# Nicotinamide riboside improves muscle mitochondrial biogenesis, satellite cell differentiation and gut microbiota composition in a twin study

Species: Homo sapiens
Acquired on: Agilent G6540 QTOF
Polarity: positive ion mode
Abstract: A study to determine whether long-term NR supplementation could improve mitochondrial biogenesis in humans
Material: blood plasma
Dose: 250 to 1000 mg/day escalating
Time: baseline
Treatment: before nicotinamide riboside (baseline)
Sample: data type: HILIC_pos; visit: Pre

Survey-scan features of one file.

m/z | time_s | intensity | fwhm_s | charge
176.144 | 33 | 7.4e2 | 7 | -
1272.623 | 33 | 6.7e2 | 8 | -
630.208 | 33 | 2.1e3 | 3 | -
408.332 | 33 | 1.9e3 | 2 | -
1158.587 | 33 | 1.9e3 | 2 | 1
599.251 | 33 | 1.6e3 | 5 | -
1144.571 | 33 | 1.5e3 | 4 | -
194.120 | 33 | 1.4e3 | 4 | -
712.343 | 33 | 1.3e3 | 2 | -
1056.521 | 33 | 1.3e3 | 6 | -
162.128 | 33 | 1.3e3 | 12 | -
239.082 | 33 | 1.1e3 | 2 | -
1330.660 | 33 | 8.8e2 | 2 | -
1142.562 | 33 | 8.6e2 | 7 | -
488.340 | 33 | 8.4e2 | 2 | -
1101.548 | 33 | 8.2e2 | 4 | -
1156.574 | 33 | 6.6e2 | 2 | -
134.096 | 33 | 6.5e2 | 3 | -
319.130 | 34 | 2.1e3 | 2 | -
986.513 | 34 | 1.6e3 | 2 | -
500.271 | 34 | 1.3e3 | 4 | -
452.357 | 34 | 1.0e3 | 4 | -
1288.651 | 34 | 9.3e2 | 2 | -
710.206 | 34 | 9.0e2 | 7 | -
681.241 | 34 | 8.9e2 | 2 | -
1274.636 | 34 | 8.9e2 | 4 | -
319.285 | 34 | 7.7e2 | 9 | -
326.181 | 34 | 7.0e2 | 2 | -
633.254 | 34 | 6.9e2 | 6 | -
984.497 | 34 | 6.6e2 | 3 | -
180.102 | 35 | 1.1e3 | 5 | -
282.279 | 35 | 1.0e3 | 9 | -
393.316 | 35 | 6.6e2 | 4 | -
358.093 | 35 | 6.6e2 | 5 | -
862.435 | 35 | 5.3e2 | 3 | -
97.065 | 35 | 1.7e3 | 2 | -
532.294 | 35 | 1.7e3 | 2 | -
474.324 | 35 | 8.0e2 | 2 | -
955.471 | 35 | 7.0e2 | 4 | -
381.337 | 35 | 6.4e2 | 4 | -
688.520 | 35 | 6.0e2 | 21 | -
1418.714 | 35 | 5.9e2 | 3 | -
290.104 | 36 | 1.6e3 | 2 | -
615.245 | 36 | 1.5e3 | 3 | -
203.064 | 36 | 7.7e2 | 6 | -
1246.638 | 36 | 7.4e2 | 2 | -
440.379 | 36 | 7.2e2 | 4 | -
559.453 | 36 | 7.0e2 | 5 | -
331.130 | 36 | 6.4e2 | 4 | -
451.424 | 37 | 1.3e3 | 4 | -
581.239 | 37 | 1.2e3 | 4 | -
195.185 | 37 | 8.6e2 | 6 | -
557.443 | 37 | 8.2e2 | 6 | -
529.209 | 37 | 7.9e2 | 3 | -
537.395 | 37 | 7.1e2 | 4 | -
999.499 | 37 | 7.1e2 | 6 | -
182.190 | 37 | 1.8e3 | 2 | -
229.198 | 37 | 1.3e3 | 3 | -
316.321 | 37 | 1.1e3 | 7 | -
324.134 | 37 | 1.0e3 | 2 | -
181.133 | 37 | 9.9e2 | 10 | -
239.149 | 37 | 9.1e2 | 4 | -
129.102 | 37 | 9.0e2 | 9 | -
387.191 | 37 | 8.0e2 | 4 | -
391.341 | 37 | 7.5e2 | 7 | -
224.129 | 37 | 6.3e2 | 6 | -
279.161 | 37 | 5.8e2 | 3 | -
541.451 | 37 | 5.6e2 | 5 | -
647.234 | 38 | 2.2e3 | 5 | 1
430.379 | 38 | 2.1e3 | 4 | -
200.165 | 38 | 1.9e3 | 3 | -
105.954 | 38 | 1.7e3 | 4 | -
226.160 | 38 | 1.5e3 | 5 | -
182.154 | 38 | 1.0e3 | 6 | -
168.175 | 38 | 1.0e3 | 3 | -
351.329 | 38 | 9.6e2 | 7 | -
154.086 | 38 | 7.3e2 | 3 | -
223.218 | 38 | 7.1e2 | 3 | -
152.071 | 38 | 6.9e2 | 2 | -
708.495 | 38 | 6.6e2 | 5 | -
188.128 | 38 | 6.2e2 | 2 | -
537.535 | 38 | 1.3e3 | 12 | -
299.140 | 38 | 1.2e3 | 3 | -
210.160 | 38 | 8.1e2 | 5 | -
168.102 | 38 | 6.2e2 | 2 | -
183.111 | 38 | 5.3e2 | 4 | -
309.296 | 38 | 5.1e2 | 3 | -
672.527 | 38 | 4.7e2 | 7 | -
900.682 | 39 | 2.4e3 | 2 | 1
169.097 | 39 | 2.0e3 | 2 | -
178.159 | 39 | 1.5e3 | 3 | -
527.434 | 39 | 1.4e3 | 10 | -
226.217 | 39 | 1.4e3 | 3 | -
649.252 | 39 | 1.4e3 | 3 | -
709.282 | 39 | 1.3e3 | 2 | -
898.665 | 39 | 9.9e2 | 2 | -
687.225 | 39 | 8.8e2 | 5 | -
703.200 | 39 | 7.6e2 | 4 | -
137.114 | 39 | 4.8e2 | 3 | -
159.157 | 39 | 4.8e2 | 4 | -
841.590 | 40 | 1.3e3 | 3 | -
172.170 | 40 | 9.8e2 | 4 | -
184.170 | 40 | 9.1e2 | 4 | -
156.137 | 40 | 5.2e2 | 4 | -
741.564 | 41 | 1.9e3 | 2 | -
448.343 | 41 | 1.2e3 | 2 | -
166.063 | 42 | 1.5e3 | 3 | -
386.326 | 43 | 1.8e3 | 2 | -
388.254 | 43 | 9.8e2 | 2 | -
239.149 | 43 | 9.2e2 | 3 | -
797.531 | 43 | 2.1e3 | 8 | -
382.295 | 43 | 1.6e3 | 2 | -
89.060 | 43 | 1.0e3 | 4 | -
316.212 | 43 | 9.8e2 | 2 | -
791.574 | 44 | 2.3e3 | 4 | -
824.573 | 44 | 1.9e3 | 3 | -
826.596 | 44 | 1.9e3 | 3 | 1
570.309 | 44 | 1.8e3 | 2 | -
1482.088 | 44 | 1.4e3 | 2 | -
196.170 | 44 | 1.1e3 | 4 | -
300.204 | 44 | 7.6e2 | 7 | -
286.144 | 44 | 6.4e2 | 8 | -
842.620 | 44 | 5.7e2 | 5 | -
860.606 | 44 | 4.1e2 | 5 | -
172.133 | 44 | 2.1e3 | 2 | -
464.386 | 44 | 1.9e3 | 2 | -
823.634 | 44 | 1.2e3 | 6 | -
1576.146 | 44 | 9.0e2 | 3 | -
824.650 | 44 | 6.8e2 | 9 | -
408.368 | 45 | 2.3e3 | 45 | -
139.124 | 45 | 1.8e3 | 4 | -
331.267 | 45 | 1.6e3 | 3 | -
1525.111 | 45 | 1.4e3 | 2 | -
1549.120 | 45 | 1.0e3 | 3 | -
821.527 | 45 | 8.4e2 | 4 | -
854.564 | 45 | 8.2e2 | 7 | 1
199.129 | 45 | 7.3e2 | 5 | -
322.287 | 45 | 6.3e2 | 7 | -
700.527 | 46 | 1.5e3 | 3 | -
1522.092 | 46 | 1.4e3 | 4 | -
170.154 | 46 | 8.4e2 | 8 | -
126.128 | 46 | 8.2e2 | 4 | -
1498.087 | 46 | 6.4e2 | 2 | -
829.556 | 46 | 6.1e2 | 7 | -
213.149 | 46 | 5.7e2 | 7 | -
599.248 | 46 | 5.4e2 | 9 | -
412.303 | 46 | 1.0e3 | 4 | -
702.539 | 46 | 9.8e2 | 7 | -
665.302 | 46 | 6.9e2 | 2 | -
226.180 | 47 | 1.7e3 | 18 | -
384.347 | 47 | 1.6e3 | 20 | -
164.073 | 47 | 1.3e3 | 5 | -
430.332 | 47 | 1.2e3 | 2 | -
139.050 | 47 | 8.5e2 | 2 | -
125.089 | 47 | 4.9e2 | 6 | -
453.344 | 47 | 4.8e2 | 4 | -
515.413 | 48 | 1.7e3 | 18 | 1
749.541 | 48 | 1.7e3 | 5 | -
820.524 | 48 | 1.2e3 | 9 | -
824.559 | 48 | 9.3e2 | 8 | -
272.259 | 48 | 9.3e2 | 5 | -
650.441 | 48 | 7.9e2 | 3 | -
200.164 | 48 | 6.2e2 | 5 | -
532.439 | 48 | 1.7e3 | 12 | 1
132.102 | 48 | 1.7e3 | 38 | -
377.326 | 48 | 1.3e3 | 43 | -
332.262 | 48 | 9.6e2 | 4 | -
229.199 | 48 | 9.3e2 | 6 | -
616.251 | 48 | 8.6e2 | 6 | -
391.342 | 48 | 6.6e2 | 22 | -
193.143 | 48 | 6.6e2 | 10 | -
364.249 | 49 | 6.3e2 | 5 | -
109.076 | 49 | 5.7e2 | 12 | -
422.344 | 49 | 5.2e2 | 8 | -
142.097 | 49 | 5.0e2 | 15 | -
923.013 | 49 | 2.1e3 | 19 | -
380.337 | 49 | 2.0e3 | 20 | -
257.175 | 49 | 1.3e3 | 4 | -
336.318 | 49 | 1.2e3 | 18 | -
266.223 | 49 | 1.1e3 | 9 | -
175.096 | 49 | 9.7e2 | 11 | -
363.310 | 49 | 7.9e2 | 21 | -
144.102 | 49 | 4.4e2 | 10 | -
223.217 | 49 | 3.9e2 | 5 | -
86.060 | 50 | 1.9e3 | 3 | -
386.291 | 50 | 1.7e3 | 4 | 1
58.065 | 50 | 6.5e2 | 3 | -
319.130 | 50 | 5.5e2 | 9 | -
127.085 | 50 | 5.0e2 | 11 | -
110.060 | 50 | 4.5e2 | 5 | -
629.497 | 50 | 4.1e2 | 11 | -
490.354 | 51 | 2.4e3 | 5 | 1
682.363 | 51 | 2.2e3 | 5 | 1
207.077 | 51 | 1.5e3 | 3 | -
146.061 | 51 | 1.1e3 | 4 | -
245.096 | 51 | 1.1e3 | 4 | -
128.071 | 51 | 1.1e3 | 7 | -
203.064 | 51 | 8.2e2 | 8 | -
213.142 | 51 | 6.7e2 | 7 | -
228.231 | 51 | 6.6e2 | 8 | -
